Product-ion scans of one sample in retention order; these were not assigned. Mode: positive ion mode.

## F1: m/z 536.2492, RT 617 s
> 15 %: 147.093, 149.074, 221.125, 281.106, 282.108, 299.119, 300.122, 327.035, 415.115, 493.650.

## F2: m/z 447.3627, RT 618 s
> 15 %: 123.059, 139.097, 179.017, 247.175, 263.177, 333.223, 405.258, 444.546, 445.325, 445.444.

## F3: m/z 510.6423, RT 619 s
> 15 %: 183.122, 209.196, 256.305, 258.317, 275.182, 373.341, 455.452, 507.414, 508.414, 508.657.

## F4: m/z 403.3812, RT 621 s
> 15 %: 120.100, 183.090, 184.921, 241.092, 256.171, 289.188, 329.204, 357.238, 358.277, 403.381.

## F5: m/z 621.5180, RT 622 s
> 15 %: 123.057, 158.989, 216.956, 226.990, 607.648, 618.457, 619.492, 619.581, 619.630, 621.522.

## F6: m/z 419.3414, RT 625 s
> 15 %: 149.128, 165.152, 274.234, 293.189, 333.186, 350.333, 359.286, 361.297, 417.333, 417.448.

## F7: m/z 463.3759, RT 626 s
> 15 %: 125.089, 197.148, 316.307, 349.270, 359.414, 376.296, 403.324, 425.663, 461.366, 461.433.

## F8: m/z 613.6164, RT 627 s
> 15 %: 611.470, 611.613, 613.624. ≤ 15 %: 141.113, 221.157, 253.192, 257.083, 391.327, 459.321, 595.771.

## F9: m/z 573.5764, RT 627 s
> 15 %: 192.208, 251.165, 263.172, 416.433, 459.502, 473.515, 483.241, 502.567, 570.552, 571.606.

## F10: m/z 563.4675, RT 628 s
> 15 %: 158.986, 226.987, 282.351, 284.342, 560.553, 561.537, 563.467. ≤ 15 %: 382.455, 520.667, 561.459.

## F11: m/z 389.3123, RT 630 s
> 15 %: 107.102, 111.937, 121.983, 123.058, 149.035, 179.013, 189.010, 299.191, 387.292, 387.351.

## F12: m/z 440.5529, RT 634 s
> 15 %: 230.293, 277.223, 283.244, 313.258, 344.322, 371.233, 376.815, 385.348, 438.308, 438.823.

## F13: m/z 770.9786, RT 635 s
> 15 %: 184.110, 226.997, 295.002, 362.999, 364.011, 430.999, 494.669, 495.680. ≤ 15 %: 307.150, 429.047.

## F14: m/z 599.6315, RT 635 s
> 15 %: 137.132, 227.001, 307.254, 389.373, 543.545, 554.472, 597.480, 597.531, 597.599, 597.641.

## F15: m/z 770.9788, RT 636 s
> 15 %: 226.997, 362.995, 430.997, 494.661. ≤ 15 %: 158.995, 295.000, 296.006, 375.329, 495.666, 767.633.

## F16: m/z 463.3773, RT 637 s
> 15 %: 261.155, 321.274, 337.230, 391.252, 399.433, 405.338, 408.812, 461.372, 461.396, 461.447.

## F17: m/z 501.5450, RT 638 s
> 15 %: 158.995, 226.996, 277.231, 291.182, 435.361, 497.670, 498.675, 499.382, 499.545, 499.652.

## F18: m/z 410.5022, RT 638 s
> 15 %: 90.034, 107.108, 139.897, 195.130, 246.156, 256.316, 286.171, 298.112, 351.248, 371.240.

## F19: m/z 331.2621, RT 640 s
> 15 %: 123.067, 144.110, 147.103, 169.873, 179.987, 198.162, 204.142, 224.192, 329.246, 331.261.

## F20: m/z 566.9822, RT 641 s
> 15 %: 158.987, 226.987, 564.473. ≤ 15 %: 123.131, 212.215, 227.984, 284.333, 501.543, 563.513, 565.469.

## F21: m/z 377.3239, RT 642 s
> 15 %: 139.133, 149.128, 163.114, 172.101, 177.122, 191.096, 249.155, 263.132, 321.294, 375.307.

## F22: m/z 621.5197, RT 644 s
> 15 %: 216.961, 230.972, 255.138, 263.207, 349.283, 353.249, 461.439, 618.549, 619.674, 621.518.

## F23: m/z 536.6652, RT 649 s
> 15 %: 128.974, 250.285, 262.289, 280.302, 282.354, 284.333, 495.354, 533.490, 534.639. ≤ 15 %: 121.114.

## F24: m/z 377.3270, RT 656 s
> 15 %: 123.063, 188.144, 211.160, 231.182, 236.171, 240.038, 289.810, 321.212, 375.315, 377.328.

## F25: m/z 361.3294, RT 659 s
> 15 %: 106.093, 158.991, 226.995, 237.181, 289.197, 301.214, 303.232, 313.248, 319.285, 361.333.

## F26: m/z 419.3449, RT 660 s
> 15 %: 120.102, 165.131, 193.120, 327.232, 331.293, 332.246, 359.235, 401.364, 417.336, 419.346.

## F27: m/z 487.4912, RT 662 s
> 15 %: 125.038, 226.986, 251.170, 277.159, 285.072, 373.277, 429.360, 485.473, 487.492. ≤ 15 %: 216.806.

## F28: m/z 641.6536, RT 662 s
> 15 %: 114.106, 226.987, 283.309, 501.515, 572.641, 638.787, 639.508, 639.601, 639.641, 639.788.

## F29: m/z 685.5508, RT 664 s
> 15 %: 226.989, 683.553, 683.672, 683.732, 685.549. ≤ 15 %: 158.149, 361.326, 371.223, 523.687, 682.636.

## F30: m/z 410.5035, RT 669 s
> 15 %: 116.131, 123.061, 151.175, 158.182, 159.187, 172.206, 238.219, 293.226, 349.285, 408.286.

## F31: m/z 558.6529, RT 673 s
> 15 %: 133.009, 216.963, 226.994, 259.200, 291.152, 344.253, 433.282, 487.488, 499.510, 556.510.

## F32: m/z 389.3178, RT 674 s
> 15 %: 146.185, 149.051, 155.170, 189.018, 237.159, 255.144, 303.287, 333.255, 387.270, 387.314.

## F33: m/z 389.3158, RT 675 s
> 15 %: 123.066, 189.129, 205.159, 221.898, 231.900, 301.285, 307.257, 338.783, 341.258, 387.311.

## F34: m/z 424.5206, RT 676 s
> 15 %: 102.111, 123.106, 171.043, 200.240, 218.243, 228.276, 288.235, 325.223, 402.745, 422.511.

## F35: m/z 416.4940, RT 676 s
> 15 %: 254.822, 275.210, 279.215, 292.135, 299.216, 350.307, 351.295, 399.345, 401.385, 413.437.

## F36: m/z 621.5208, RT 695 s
> 15 %: 165.192, 183.095, 216.962, 226.996, 237.146, 321.190, 389.380, 520.685, 619.516, 619.659.

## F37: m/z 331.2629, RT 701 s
> 15 %: 183.114, 227.072, 252.817, 260.191, 273.200, 287.215, 305.233, 309.108, 321.914, 329.331.

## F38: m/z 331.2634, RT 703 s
> 15 %: 49.054, 113.085, 125.120, 179.134, 184.145, 205.122, 273.216, 276.211, 313.241, 329.251.

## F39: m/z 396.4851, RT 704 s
> 15 %: 243.110, 284.339, 341.265, 396.485. ≤ 15 %: 97.113, 191.066, 199.094, 231.244, 254.179, 283.116.

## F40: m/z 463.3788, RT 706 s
> 15 %: 193.118, 237.145, 400.822, 460.400, 461.324, 461.362, 461.443, 463.379. ≤ 15 %: 281.150, 403.402.

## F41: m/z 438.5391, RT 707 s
> 15 %: 214.250, 284.338, 322.346, 371.217, 438.536. ≤ 15 %: 123.132, 186.213, 242.281, 277.216, 376.331.

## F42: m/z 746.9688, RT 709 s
> 15 %: 226.987, 271.017, 336.982, 362.981, 390.664, 430.985, 522.676, 730.633, 743.746, 746.964.

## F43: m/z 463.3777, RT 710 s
> 15 %: 165.080, 193.106, 233.142, 333.292, 401.357, 417.318, 461.331, 461.359, 461.385, 461.426.

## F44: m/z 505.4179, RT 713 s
> 15 %: 158.988, 207.137, 237.118, 437.299, 503.392, 503.451, 503.486, 505.412. ≤ 15 %: 123.055, 163.133.

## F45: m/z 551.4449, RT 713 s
> 15 %: 256.303, 487.498, 534.653, 539.643, 548.421, 548.432, 548.448, 549.406, 549.447, 551.440.

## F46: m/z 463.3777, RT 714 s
> 15 %: 226.993, 461.336, 461.345, 461.391, 461.433, 463.378. ≤ 15 %: 123.100, 190.195, 306.296, 391.275.

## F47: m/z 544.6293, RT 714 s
> 15 %: 115.097, 149.116, 195.132, 212.171, 319.242, 447.348, 459.461, 513.916, 541.454, 542.403.

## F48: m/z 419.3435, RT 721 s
> 15 %: 166.154, 291.282, 293.178, 305.726, 417.321, 417.367, 417.393, 417.433, 417.478, 419.345.

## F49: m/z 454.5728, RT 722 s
> 15 %: 179.135, 226.287, 230.283, 253.118, 254.321, 255.322, 258.320, 282.354, 382.467, 452.550.

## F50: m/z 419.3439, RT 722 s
> 15 %: 193.114, 291.281, 293.187, 319.241, 359.274, 361.291, 401.368, 417.307, 417.361, 419.340.

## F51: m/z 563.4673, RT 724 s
> 15 %: 158.989, 226.986, 561.430, 563.464. ≤ 15 %: 117.107, 174.116, 227.993, 289.147, 375.165, 561.472.

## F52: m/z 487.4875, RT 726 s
> 15 %: 193.120, 233.166, 321.215, 333.262, 347.183, 419.348, 430.418, 485.435, 485.475, 487.495.

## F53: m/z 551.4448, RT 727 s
> 15 %: 159.003, 255.110, 256.312, 257.311, 393.343, 502.380, 507.656, 548.567, 549.458, 549.558.

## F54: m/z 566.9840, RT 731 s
> 15 %: 158.993, 226.993. ≤ 15 %: 221.197, 231.258, 362.994, 469.371, 564.482, 564.746, 565.399, 565.443.

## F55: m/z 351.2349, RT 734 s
> 15 %: 121.107, 253.152, 267.220, 277.210, 291.212, 293.191, 304.245, 331.244, 334.283, 349.245.

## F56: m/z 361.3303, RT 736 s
> 15 %: 153.931, 158.986, 181.069, 225.151, 226.984, 247.172, 273.208, 299.222, 359.311, 361.327.

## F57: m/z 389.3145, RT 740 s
> 15 %: 115.095, 133.984, 179.020, 221.899, 235.137, 274.230, 277.185, 290.205, 332.244, 387.313.

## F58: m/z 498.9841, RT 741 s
> 15 %: 158.991, 226.995. ≤ 15 %: 160.020, 258.322, 431.418, 495.657, 497.329, 497.375, 497.414, 497.442.

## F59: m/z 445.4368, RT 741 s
> 15 %: 107.988, 123.062, 158.990, 319.280, 360.395, 375.317, 431.398, 443.322, 443.424, 445.440.

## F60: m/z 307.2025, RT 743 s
> 15 %: 105.874, 203.143, 210.173, 215.156, 219.180, 221.236, 241.892, 249.161, 263.202, 305.215.

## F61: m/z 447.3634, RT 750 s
> 15 %: 111.134, 158.990, 179.019, 205.114, 226.985, 279.282, 445.327, 445.360, 445.408, 445.439.

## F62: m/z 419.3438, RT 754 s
> 15 %: 127.136, 137.081, 293.188, 360.325, 361.251, 417.253, 417.327, 417.368, 417.437, 419.349.

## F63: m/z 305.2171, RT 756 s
> 15 %: 124.096, 150.168, 158.123, 161.004, 187.129, 214.966, 215.156, 219.891, 249.181, 303.240.

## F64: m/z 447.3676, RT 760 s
> 15 %: 133.011, 138.041, 189.012, 235.167, 261.183, 445.304, 445.352, 445.389, 445.427, 445.478.

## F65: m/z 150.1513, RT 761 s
> 15 %: 63.976, 106.079, 119.078, 121.099, 132.096, 133.101, 134.116, 135.125, 136.128, 148.115.

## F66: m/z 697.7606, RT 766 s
> 15 %: 218.967, 226.997, 295.000, 430.997. ≤ 15 %: 186.164, 218.995, 309.228, 321.265, 417.320, 695.571.

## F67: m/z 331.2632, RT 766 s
> 15 %: 139.100, 159.147, 179.136, 184.144, 199.036, 215.166, 247.190, 273.192, 275.213, 329.208.

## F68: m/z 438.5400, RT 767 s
> 15 %: 123.141, 150.133, 164.114, 186.220, 251.171, 255.273, 261.190, 309.228, 311.173, 375.306.

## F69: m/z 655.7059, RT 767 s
> 15 %: 192.182, 222.206, 226.996, 292.189, 359.297, 457.449, 488.334, 653.522, 653.562, 653.713.

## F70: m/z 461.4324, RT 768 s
> 15 %: 331.241, 333.305, 349.255, 401.290, 417.288, 459.290, 459.340, 459.397, 459.441, 461.439.

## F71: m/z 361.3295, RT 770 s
> 15 %: 90.998, 120.102, 158.990, 222.158, 255.303, 273.184, 303.189, 316.308, 359.310, 361.333.

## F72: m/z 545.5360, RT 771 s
> 15 %: 123.069, 135.025, 158.990, 275.211, 447.357, 543.419, 543.464, 543.537, 543.598, 543.678.

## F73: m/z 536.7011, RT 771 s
> 15 %: 258.317, 284.341, 465.400, 496.358, 505.415, 534.691, 536.706. ≤ 15 %: 214.170, 492.657, 533.426.

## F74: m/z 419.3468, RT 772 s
> 15 %: 143.097, 207.135, 209.128, 216.958, 333.225, 401.374, 417.340, 417.375, 417.420, 419.349.

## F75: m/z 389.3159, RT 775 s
> 15 %: 128.031, 139.058, 173.047, 179.017, 189.015, 223.885, 229.893, 273.215, 369.301, 387.344.

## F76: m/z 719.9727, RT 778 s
> 15 %: 158.988, 159.992, 226.989, 242.964, 243.066, 322.240, 354.237, 587.331, 655.210, 717.075.

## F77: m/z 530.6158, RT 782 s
> 15 %: 139.139, 189.123, 192.070, 193.123, 319.212, 331.305, 389.265, 463.279, 469.411, 528.596.

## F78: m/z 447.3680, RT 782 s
> 15 %: 177.120, 191.037, 192.111, 247.104, 358.157, 389.390, 401.382, 445.365, 445.414, 445.450.

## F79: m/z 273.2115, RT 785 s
> 15 %: 107.106, 109.118, 123.129, 147.141, 151.130, 201.193, 204.065, 229.224, 229.930, 273.212.

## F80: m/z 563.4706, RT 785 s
> 15 %: 158.988, 226.989, 563.471. ≤ 15 %: 192.163, 227.992, 284.339, 333.350, 375.334, 561.474, 561.552.

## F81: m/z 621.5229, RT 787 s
> 15 %: 117.117, 127.170, 158.989, 201.085, 216.960, 226.989, 235.167, 404.316, 520.664, 621.528.

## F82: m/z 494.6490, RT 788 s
> 15 %: 158.991, 226.989, 362.977, 491.406. ≤ 15 %: 90.991, 218.957, 271.024, 294.990, 491.470, 492.474.

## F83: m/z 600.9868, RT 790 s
> 15 %: 158.990, 226.987, 294.987, 362.985, 430.986, 498.987. ≤ 15 %: 242.966, 361.970, 469.434, 530.627.

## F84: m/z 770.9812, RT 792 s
> 15 %: 184.103, 226.987, 294.988, 362.984, 363.996, 430.985, 498.985. ≤ 15 %: 227.993, 431.988, 566.985.

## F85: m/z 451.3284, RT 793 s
> 15 %: 449.322, 449.369, 451.330. ≤ 15 %: 139.138, 179.136, 235.132, 237.151, 293.185, 333.274, 336.231.

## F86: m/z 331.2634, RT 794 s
> 15 %: 148.887, 153.042, 168.987, 179.899, 192.886, 192.975, 203.923, 218.907, 250.152, 331.265.

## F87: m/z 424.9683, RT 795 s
> 15 %: 128.011, 155.038, 170.952, 214.952, 215.958, 217.995, 220.974, 232.964, 250.985, 319.072.

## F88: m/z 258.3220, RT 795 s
> 15 %: 100.944, 123.034, 140.939, 158.951, 170.936, 171.126, 176.966, 206.959, 225.108, 226.148.

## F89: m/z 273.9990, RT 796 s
> 15 %: 112.937, 140.937, 156.935, 158.954, 177.045, 186.953, 204.985, 212.958, 221.912, 232.968.

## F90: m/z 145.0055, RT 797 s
> 15 %: 101.962, 103.972, 121.983, 133.981. ≤ 15 %: 104.922, 105.967, 113.978, 116.986, 128.070, 131.985.

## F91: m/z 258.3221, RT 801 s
> 15 %: 98.978, 119.978, 133.121, 137.119, 140.940, 147.023, 150.016, 157.127, 158.953, 175.922.

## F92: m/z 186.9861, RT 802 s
> 15 %: 87.949, 98.973, 100.950, 105.964, 116.987, 118.988, 128.980, 130.971, 132.981, 174.142.

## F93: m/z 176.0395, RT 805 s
> 15 %: 90.957, 116.952, 120.104, 128.965, 133.096, 134.956, 157.000, 157.047, 159.054, 161.127.

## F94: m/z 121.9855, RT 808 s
> 15 %: 87.922, 103.970, 106.085, 107.087. ≤ 15 %: 117.872.

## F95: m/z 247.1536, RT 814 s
> 15 %: 135.074, 149.929, 150.934, 156.995, 159.074, 166.991, 177.943, 185.957, 188.180, 202.069.

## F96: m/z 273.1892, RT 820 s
> 15 %: 111.987, 113.980, 154.952, 156.973, 157.085, 198.963, 214.165, 216.975, 221.986, 234.990.

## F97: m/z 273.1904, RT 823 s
> 15 %: 97.941, 126.059, 136.942, 146.939, 147.016, 160.933, 200.984, 202.984, 208.037, 216.975.

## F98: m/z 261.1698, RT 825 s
> 15 %: 131.110, 133.108, 136.943, 139.058, 139.997, 154.957, 156.995, 160.153, 200.958, 251.129.

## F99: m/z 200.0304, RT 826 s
> 15 %: 87.950, 113.983, 117.948, 120.972, 138.983, 139.977, 140.985, 156.988, 175.003, 177.011.

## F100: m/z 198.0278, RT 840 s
> 15 %: 116.994, 120.973, 131.973, 138.978, 140.980, 156.988, 159.007, 159.067, 175.003, 195.024.

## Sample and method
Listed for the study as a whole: Acropora, Porites
MS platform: maXis
Preparation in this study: Tissue discs extracted in 70% methanol/30% water; Bruker maXis qTOF, water-acetonitrile gradient with 0.1% formic acid, 0.5 ml/min, positive mode data-dependent MS/MS.
Transect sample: C
Extract: 70% methanol
Material: coral or algae tissue disc
Method: maXis qTOF positive mode
Setting: Vostok island
Study: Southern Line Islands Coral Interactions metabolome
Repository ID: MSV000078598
